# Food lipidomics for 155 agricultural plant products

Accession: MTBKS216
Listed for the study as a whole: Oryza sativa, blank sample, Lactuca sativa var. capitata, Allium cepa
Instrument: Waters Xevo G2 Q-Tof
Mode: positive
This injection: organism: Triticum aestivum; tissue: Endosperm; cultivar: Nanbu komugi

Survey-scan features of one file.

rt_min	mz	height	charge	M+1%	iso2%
1.50	225.192	8.0e2	-	-	-
1.50	187.100	7.2e2	-	-	-
1.50	258.119	6.9e2	-	-	-
1.51	277.218	1.6e3	-	-	-
1.51	207.160	9.0e2	-	-	-
1.51	209.116	8.8e2	1	20	-
1.51	255.122	6.6e2	-	-	-
1.53	255.162	9.4e2	-	-	-
1.54	213.116	1.2e3	-	-	-
1.54	155.106	9.8e2	-	-	-
1.54	297.243	8.0e2	-	-	-
1.54	255.235	6.6e2	-	-	-
1.55	190.958	1.3e3	-	-	-
1.55	288.178	8.7e2	-	-	-
1.55	137.098	8.3e2	-	-	-
1.55	245.139	8.2e2	-	-	-
1.55	241.144	7.6e2	-	-	-
1.55	267.161	7.1e2	-	-	-
1.56	311.295	1.5e3	-	-	-
1.56	195.102	6.4e2	-	-	-
1.57	139.075	1.2e3	-	-	-
1.57	213.146	6.3e2	-	-	-
1.58	321.242	8.0e2	-	-	-
1.58	243.123	7.7e2	-	-	-
1.58	206.089	7.4e2	-	-	-
1.59	697.429	1.1e3	-	-	-
1.59	246.173	9.5e2	-	-	-
1.60	151.097	1.1e3	-	-	-
1.60	262.163	1.1e3	-	-	-
1.60	244.157	8.9e2	-	-	-
1.60	115.073	8.8e2	-	-	-
1.60	129.103	8.6e2	-	-	-
1.60	253.217	7.2e2	-	-	-
1.60	253.149	7.0e2	-	-	-
1.60	271.228	6.3e2	-	-	-
1.60	171.153	6.1e2	-	-	-
1.60	211.131	1.8e3	-	-	-
1.60	228.198	1.5e3	-	-	-
1.60	542.326	1.4e3	-	-	-
1.60	255.232	1.2e3	-	-	-
